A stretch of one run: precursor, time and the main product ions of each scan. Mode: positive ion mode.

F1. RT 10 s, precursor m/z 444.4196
#Product m/z|int
425.818|100.0
397.951|71.7
426.954|67.3
398.787|34.6
421.282|26.8
429.267|24.1
383.721|21.8
355.720|21.6
402.816|20.2
341.222|18.3
339.673|13.4
230.956|12.1
386.957|11.7
362.956|11.4
384.775|11.2
416.856|11.0
221.134|10.1
379.091|7.8
222.000|6.3
435.091|6.3
357.000|5.9
353.909|5.7

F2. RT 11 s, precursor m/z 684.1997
#Product m/z|int
428.946|100.0
341.096|33.9
355.053|25.8
674.785|6.1
220.949|4.7
267.018|4.7
601.067|3.7
358.729|3.2
635.409|3.1
572.368|3.0
474.814|2.3
666.508|2.1
675.317|2.0
407.181|2.0

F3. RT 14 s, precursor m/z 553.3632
#Product m/z|int
534.637|100.0
516.758|51.3
535.592|31.6
517.794|27.6
543.923|6.3
531.362|5.1
493.284|4.5
544.912|3.8
465.709|3.8
537.620|3.6
507.870|3.1
506.821|2.9

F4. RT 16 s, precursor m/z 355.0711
#Product m/z|int
336.872|100.0
266.968|61.6
260.961|15.1
336.215|9.3
284.893|6.6
169.078|4.0
309.154|3.9
338.115|3.1
339.030|2.7
295.114|2.3

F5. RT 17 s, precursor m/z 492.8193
#Product m/z|int
475.023|100.0
474.247|46.5
410.978|26.1
374.854|23.7
460.194|20.0
376.761|18.2
435.005|17.3
424.951|16.1
461.202|15.6
448.271|15.6
456.946|15.0
330.828|14.9
433.068|13.0
434.331|11.8
373.114|11.4
366.814|11.2
449.172|10.0
298.136|9.1
270.768|9.1
456.002|8.9
299.126|8.7
464.227|8.0

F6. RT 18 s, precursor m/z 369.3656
#Product m/z|int
300.823|100.0
250.861|63.1
232.876|62.5
248.906|51.5
351.038|39.5
281.121|14.4
310.932|11.4
252.944|11.2
104.962|10.0
352.194|8.4
308.925|8.2
112.941|7.4
337.122|6.5
327.091|6.4
323.033|6.2
217.101|4.7
242.816|4.4
149.085|4.0
287.153|3.4
249.977|3.4
325.023|3.4
301.887|3.3

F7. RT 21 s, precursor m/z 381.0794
#Product m/z|int
200.865|100.0
218.987|85.3
248.850|25.7
363.254|13.7
320.935|6.7
344.802|5.4
349.088|5.0
335.009|5.0
217.009|4.3
323.097|3.9
321.989|2.3
359.318|2.2

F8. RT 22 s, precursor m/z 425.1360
#Product m/z|int
407.138|100.0
364.973|57.4
393.208|13.5
304.995|11.5
306.895|11.5
253.031|10.5
231.039|9.8
409.090|9.2
244.965|8.5
263.154|8.1
408.005|7.7
389.176|7.2
327.257|5.9
406.269|5.5
383.922|5.5
351.133|5.4
297.188|5.1
363.185|5.1
325.231|4.2
379.020|3.8
292.037|3.4
277.228|3.0

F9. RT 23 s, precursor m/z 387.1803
#Product m/z|int
104.944|100.0
280.985|28.5
126.909|19.3
262.938|18.2
265.052|10.9
369.022|7.5
119.047|7.2
145.037|5.7
244.998|4.3
97.037|4.3
233.088|3.9
137.042|3.6
102.928|3.0
109.025|2.6

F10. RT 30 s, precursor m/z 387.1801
#Product m/z|int
104.957|100.0
280.984|29.3
126.925|17.6
262.937|16.1
118.955|8.8
265.052|7.8
144.973|4.8
232.957|4.6
96.995|4.5
369.160|4.3
245.066|3.8
137.000|3.4
108.890|2.7
103.081|2.4

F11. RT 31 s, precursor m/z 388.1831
#Product m/z|int
104.981|100.0
105.956|59.9
282.001|33.2
126.924|19.5
263.939|18.7
280.949|18.3
370.053|13.0
127.983|11.0
262.963|9.8
118.983|9.1
266.012|8.0
144.999|6.0
119.916|5.5
234.099|5.3
265.103|5.1
96.945|5.0
137.105|4.2
103.038|3.8
233.051|3.6
245.121|3.2
246.047|3.0
109.007|3.0

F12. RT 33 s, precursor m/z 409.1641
#Product m/z|int
391.122|100.0
392.129|23.5
377.314|21.0
289.162|19.0
381.069|14.0
372.908|7.9
366.955|5.1
208.223|5.0
279.316|4.9
171.127|4.8
363.140|4.6
354.404|4.3
327.235|4.3
275.140|4.2
336.228|3.6
251.182|2.5
351.091|2.4
378.182|2.0

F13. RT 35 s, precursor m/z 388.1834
#Product m/z|int
104.979|100.0
105.968|53.9
281.994|23.0
126.946|19.9
280.915|17.4
263.929|12.0
369.990|11.5
118.990|9.6
262.973|9.2
266.085|8.9
128.056|6.6
265.110|5.7
97.054|5.7
145.074|4.7
119.979|4.2
137.094|3.8
234.120|2.8
108.996|2.6
246.130|2.5
145.970|2.3
245.152|2.2

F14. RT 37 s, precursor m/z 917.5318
#Product m/z|int
773.404|100.0
772.353|15.7
901.407|14.8
878.805|11.2
899.402|4.5
853.681|4.2
359.229|3.0
845.818|2.1

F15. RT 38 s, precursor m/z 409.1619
#Product m/z|int
391.328|100.0
288.978|50.0
373.029|46.7
338.961|28.1
349.817|18.5
329.042|17.3
264.954|15.8
200.145|15.5
295.137|10.7
294.273|7.4
104.909|5.1
311.000|4.9
307.273|4.7
393.000|4.6
196.818|4.4

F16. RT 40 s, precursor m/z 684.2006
#Product m/z|int
428.933|100.0
341.011|23.1
355.127|18.9
662.365|4.4
667.546|3.4
666.542|3.1
281.182|2.7
221.098|2.6

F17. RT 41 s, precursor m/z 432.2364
#Product m/z|int
387.037|100.0
343.970|11.8
281.059|10.5
369.188|5.6
105.024|4.2
343.056|3.9
312.224|3.5
413.891|3.1
267.284|3.0
415.317|2.6
342.053|2.1

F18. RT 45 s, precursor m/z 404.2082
#Product m/z|int
387.107|100.0
284.288|34.7
386.201|13.6
283.170|9.7
363.084|2.6

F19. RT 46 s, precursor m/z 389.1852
#Product m/z|int
104.947|100.0
106.072|64.2
283.068|36.3
371.276|32.4
265.110|27.5
282.087|17.9
126.945|15.6
269.274|15.1
107.042|13.8
119.049|13.6
264.023|13.3
281.239|7.4
246.958|7.3
120.007|7.2
129.095|6.5
128.042|5.2
244.989|4.6
353.405|4.0
144.925|3.8
263.094|3.7
139.044|3.7
328.828|3.6

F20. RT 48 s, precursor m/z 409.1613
#Product m/z|int
391.187|100.0
289.086|29.1
374.364|21.3
385.954|17.0
373.127|10.7
391.952|9.7
349.323|9.3
196.948|9.2
358.237|9.0
296.125|8.3
310.872|7.5
214.962|7.2
390.314|7.0
183.909|3.3

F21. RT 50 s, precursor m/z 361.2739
#Product m/z|int
269.174|100.0
203.120|60.7
171.012|27.2
130.991|21.1
118.958|20.7
287.203|20.3
157.017|15.9
133.097|15.5
129.029|14.7
185.062|14.1
175.115|13.9
199.033|13.6
201.116|13.5
147.008|13.2
173.081|12.4
343.171|11.1
161.095|10.9
145.146|10.8
105.077|10.8
121.114|10.4
91.037|10.2
213.209|9.6

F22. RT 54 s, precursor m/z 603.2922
#Product m/z|int
269.254|100.0
361.193|89.5
287.234|59.0
585.163|43.1
317.088|25.7
441.249|14.9
335.108|11.7
154.933|8.2
199.187|7.3
243.176|6.0
203.210|5.5
564.602|4.9
185.078|4.6
506.013|4.6
259.108|4.3
415.046|4.0
343.265|3.5

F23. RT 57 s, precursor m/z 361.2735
#Product m/z|int
269.218|100.0
203.098|63.1
170.976|25.0
118.962|23.0
287.245|21.0
157.091|20.3
343.179|19.2
131.109|19.0
91.014|16.9
121.091|16.5
185.108|16.5
117.030|15.6
201.104|15.2
187.100|13.6
145.062|13.1
132.970|13.0
213.195|12.9
95.040|12.7
105.091|12.4
129.084|11.4
161.091|11.0
175.191|10.1

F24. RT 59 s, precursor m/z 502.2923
#Product m/z|int
484.101|100.0
361.187|91.9
441.289|12.1
269.234|7.8
287.118|4.9
485.114|4.0
459.140|3.9

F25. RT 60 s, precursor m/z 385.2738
#Product m/z|int
214.891|100.0
130.997|60.4
171.105|54.5
129.061|46.5
105.064|43.8
91.013|43.1
367.219|42.5
169.144|42.4
161.102|39.1
117.080|36.6
119.082|36.0
147.119|34.5
144.977|32.7
199.219|32.4
159.049|31.4
157.098|30.9
211.162|30.1
133.074|28.9
185.142|28.1
173.134|27.3
213.103|27.0
201.166|27.0

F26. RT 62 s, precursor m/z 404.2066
#Product m/z|int
387.080|100.0
284.197|43.6
283.274|14.8
386.159|10.0
285.270|4.1
388.923|3.6
362.981|2.1

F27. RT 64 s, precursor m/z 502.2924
#Product m/z|int
361.172|100.0
484.124|93.8
441.147|12.8
269.179|5.6
287.129|5.5
459.181|4.2

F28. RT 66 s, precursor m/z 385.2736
#Product m/z|int
130.979|100.0
119.079|81.2
145.020|80.0
171.024|79.0
214.874|75.2
105.046|75.1
142.998|72.5
157.073|72.3
90.924|64.6
129.060|64.5
117.008|63.3
159.035|63.1
169.087|61.3
183.111|56.0
133.092|55.0
147.022|55.0
173.055|53.4
187.062|50.4
161.108|49.7
211.184|44.9
185.101|44.9
213.138|43.3

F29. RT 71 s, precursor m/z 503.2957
#Product m/z|int
485.117|100.0
362.231|72.2
280.964|29.3
442.171|11.5
361.201|9.3
415.053|6.0
221.097|5.4
460.210|4.9
270.218|4.1
288.235|3.1
484.529|3.0
298.791|2.7
341.002|2.0

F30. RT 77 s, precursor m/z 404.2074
#Product m/z|int
387.028|100.0
284.293|20.0
386.159|11.3
283.178|5.8
285.283|4.0

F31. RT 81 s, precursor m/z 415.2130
#Product m/z|int
118.966|100.0
326.881|50.5
295.106|11.8
397.120|9.6
341.101|8.8
133.123|7.2
127.025|6.3
277.097|5.3
279.316|4.7
344.884|3.7
398.924|3.4
327.946|2.2

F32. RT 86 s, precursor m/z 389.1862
#Product m/z|int
104.978|100.0
105.977|62.8
283.021|33.0
282.010|24.5
265.023|22.7
107.082|18.7
263.942|17.7
126.994|17.3
128.002|11.9
129.001|8.2
267.170|8.2
371.173|6.1
96.935|5.9
120.021|5.6
266.039|5.5
119.036|4.8
235.096|3.9
281.107|3.9
233.946|3.8
98.008|3.3
263.077|3.2
144.951|2.6

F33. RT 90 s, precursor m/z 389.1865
#Product m/z|int
104.962|100.0
106.037|66.5
283.091|38.0
281.967|23.2
265.074|18.4
127.004|15.9
107.056|13.6
119.089|9.3
267.155|9.2
264.126|8.7
127.942|8.0
266.097|6.2
128.966|5.9
371.221|5.8
263.045|5.7
120.022|5.2
98.134|4.6
281.097|4.5
103.064|4.3
136.992|3.6
233.875|2.9
329.036|2.4

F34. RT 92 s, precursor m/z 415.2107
#Product m/z|int
118.999|100.0
327.016|24.6
295.132|14.6
341.088|8.1
132.996|8.0
397.234|4.5
127.006|3.6
276.991|3.4
328.022|2.1
151.081|2.0

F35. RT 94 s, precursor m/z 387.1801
#Product m/z|int
104.976|100.0
280.959|28.4
126.916|17.3
262.937|14.1
265.113|9.0
118.957|8.4
144.894|5.2
96.894|4.3
369.060|4.1
233.062|4.1
244.956|3.2
136.971|3.2
108.898|3.0
102.933|2.4

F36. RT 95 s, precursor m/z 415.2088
#Product m/z|int
118.974|100.0
327.028|26.8
295.120|23.4
133.030|8.0
127.008|7.1
277.067|3.9
397.214|3.6
341.022|3.2
279.277|3.0
344.940|2.4
327.988|2.0

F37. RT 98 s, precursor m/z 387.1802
#Product m/z|int
104.959|100.0
280.948|32.1
126.989|18.5
262.957|15.5
118.974|9.6
265.086|9.0
369.049|6.6
96.999|4.9
144.994|4.8
244.948|4.2
136.970|3.9
103.024|3.9
108.905|3.8
232.915|3.1

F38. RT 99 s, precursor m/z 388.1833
#Product m/z|int
104.971|100.0
106.056|55.4
282.093|29.1
281.011|20.4
126.980|16.3
264.053|11.2
119.079|9.9
370.172|7.5
128.065|7.0
265.122|6.2
263.100|6.1
97.057|5.6
144.907|5.6
266.128|5.6
109.039|4.1
246.112|4.0
119.997|3.8
137.934|3.3
234.176|3.2
137.130|3.0

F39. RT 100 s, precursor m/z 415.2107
#Product m/z|int
119.001|100.0
326.900|21.9
295.071|14.5
132.994|7.7
126.992|4.5
341.065|3.9
397.353|3.4
276.930|3.2
279.166|3.0

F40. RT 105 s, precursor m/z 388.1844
#Product m/z|int
105.048|100.0
105.951|65.8
282.101|38.7
126.981|20.0
281.026|18.7
263.986|17.7
262.994|13.1
145.002|11.6
119.017|9.8
370.059|7.9
127.926|7.5
120.079|6.9
266.102|6.8
96.951|6.8
103.014|5.7
265.041|5.1
108.932|5.0
371.124|4.5
234.136|4.1
246.039|3.6
328.136|3.1
97.995|2.8

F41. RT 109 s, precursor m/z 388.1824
#Product m/z|int
105.044|100.0
106.061|80.7
282.069|40.5
370.042|27.4
126.932|26.0
263.013|21.4
281.046|19.1
264.085|17.1
128.103|12.3
327.985|12.2
266.137|11.8
119.991|10.7
137.057|6.4
265.171|6.3
233.998|5.6
144.861|4.9
347.066|4.9
96.991|4.7
371.220|3.2
276.317|2.9
246.039|2.8
237.963|2.5

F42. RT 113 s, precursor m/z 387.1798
#Product m/z|int
104.963|100.0
280.993|33.2
126.919|21.4
369.108|20.3
265.140|12.6
263.055|12.2
245.027|6.5
326.929|6.1
118.961|5.8
346.195|4.7
97.061|4.3
331.136|3.4
103.051|3.1
221.053|3.1
270.951|2.6
144.963|2.6
203.164|2.2
227.097|2.0

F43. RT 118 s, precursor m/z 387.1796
#Product m/z|int
104.948|100.0
369.285|26.0
281.106|26.0
127.061|22.1
368.718|15.2
262.937|11.3
326.943|8.8
233.258|7.3
144.926|6.4
119.044|6.3
109.061|5.0
245.111|4.7
96.999|3.8
265.171|3.7
346.088|3.6
331.172|3.5
202.902|3.4
341.004|2.5
250.774|2.4

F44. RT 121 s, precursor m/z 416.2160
#Product m/z|int
119.015|100.0
120.085|54.8
327.975|20.4
296.084|18.0
295.118|9.2
398.138|7.2
283.268|5.9
278.161|5.4
327.012|5.2
126.990|4.9
134.022|4.8
252.292|3.6
277.032|3.5
97.023|3.3
297.334|3.2
342.001|2.7
341.224|2.7
248.004|2.6
127.992|2.6
133.118|2.5
328.906|2.0

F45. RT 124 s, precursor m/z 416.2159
#Product m/z|int
118.986|100.0
120.056|52.0
328.026|14.6
296.119|12.8
295.025|8.3
398.124|8.3
126.949|7.1
278.083|6.2
133.072|4.8
326.998|3.5
342.058|3.2
128.042|3.0
297.306|2.7
346.006|2.7
151.134|2.7

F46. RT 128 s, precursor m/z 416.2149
#Product m/z|int
119.009|100.0
119.947|56.5
398.212|13.7
328.044|11.3
296.204|9.1
133.076|7.9
294.930|7.2
283.303|5.7
126.982|5.1
280.247|3.6
127.947|3.3
355.995|2.9
371.252|2.8
327.028|2.6
341.924|2.2
151.044|2.2
397.367|2.2
379.749|2.1
144.914|2.1

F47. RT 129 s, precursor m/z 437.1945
#Product m/z|int
303.043|100.0
419.349|72.9
418.700|32.5
392.170|22.0
391.314|21.2
420.271|21.1
400.909|19.2
309.007|13.3
289.180|9.8
173.094|9.8
347.143|7.0
310.857|6.6
367.364|3.6
364.909|2.9
421.091|2.8

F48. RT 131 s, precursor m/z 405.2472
#Product m/z|int
386.719|100.0
105.113|74.1
387.323|72.2
368.826|45.9
299.141|19.1
373.227|15.6
349.675|15.5
145.039|15.3
258.852|15.1
366.778|14.5
361.318|14.4
330.876|14.0
143.044|11.0
285.182|8.1
347.364|7.9
363.091|7.4
295.364|6.3
359.364|5.7
377.273|5.1

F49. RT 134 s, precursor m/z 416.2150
#Product m/z|int
118.996|100.0
119.941|58.5
296.099|15.6
328.002|15.2
294.985|8.7
397.844|6.0
327.031|4.9
283.320|4.6
126.949|4.5
134.090|4.1
342.122|4.0
132.966|3.3
127.988|2.4
278.044|2.2
341.053|2.1

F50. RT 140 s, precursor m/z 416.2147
#Product m/z|int
118.968|100.0
120.006|55.4
296.107|12.8
327.878|10.6
295.041|9.9
283.249|7.8
397.758|5.6
127.062|5.5
133.060|5.5
134.020|4.3
398.400|4.0
342.113|3.9
128.004|3.8
297.253|3.2
278.086|2.9
369.997|2.6
96.994|2.5
151.080|2.3
117.959|2.1

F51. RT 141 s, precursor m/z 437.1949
#Product m/z|int
303.187|100.0
419.436|28.6
391.084|18.8
418.816|12.9
401.000|6.0
391.906|5.3
395.415|5.2
299.041|4.6
274.953|3.7
398.036|3.1
376.948|3.0
283.234|2.8
420.496|2.6

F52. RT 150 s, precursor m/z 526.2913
#Product m/z|int
508.161|100.0
385.291|74.1
509.368|18.5
347.250|10.0
311.235|4.8
211.174|2.9
313.149|2.8
465.314|2.3
465.843|2.2

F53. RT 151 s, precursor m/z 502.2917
#Product m/z|int
484.172|100.0
361.161|79.5
441.086|13.8
485.271|12.8
287.302|7.0
269.161|5.2
459.215|5.2
483.590|4.8
443.153|3.6
459.758|3.5
330.370|2.6
199.101|2.0

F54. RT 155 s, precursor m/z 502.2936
#Product m/z|int
484.145|100.0
361.181|78.7
485.270|16.1
441.207|10.5
459.182|7.2
287.279|6.1
443.243|5.4
269.231|3.5
465.977|2.4
441.952|2.1

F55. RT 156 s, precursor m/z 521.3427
#Product m/z|int
503.295|100.0
183.970|89.5
184.965|15.0
504.682|4.5
502.654|3.7
282.972|2.0

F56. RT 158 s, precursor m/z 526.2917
#Product m/z|int
508.135|100.0
385.188|87.1
509.271|15.1
483.392|4.2
465.291|4.1
311.180|3.9
293.066|2.8
347.281|2.3

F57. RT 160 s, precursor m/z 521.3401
#Product m/z|int
503.315|100.0
183.957|80.9
184.954|15.3
502.791|6.3

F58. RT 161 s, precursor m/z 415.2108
#Product m/z|int
118.997|100.0
326.917|36.4
295.102|15.2
397.119|10.8
133.002|10.5
126.981|5.5
341.164|5.2
276.955|4.7
357.326|4.0
173.023|3.6
177.057|2.9
328.145|2.8

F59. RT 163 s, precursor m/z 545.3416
#Product m/z|int
527.299|100.0
183.945|64.9
185.041|14.0

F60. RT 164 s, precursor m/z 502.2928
#Product m/z|int
484.140|100.0
361.197|74.8
485.216|14.8
441.231|13.5
269.182|7.4
459.401|5.7
287.272|5.5
443.515|3.5

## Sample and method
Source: Mus musculus
Acquired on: LTQ-FT Thermo Scientific
Genotype: wild type
Method: TG positive mode LC-MS, LTQ ion trap
Material: hepatocyte lipid droplets
Treatment: fasted, normal chow diet
Project: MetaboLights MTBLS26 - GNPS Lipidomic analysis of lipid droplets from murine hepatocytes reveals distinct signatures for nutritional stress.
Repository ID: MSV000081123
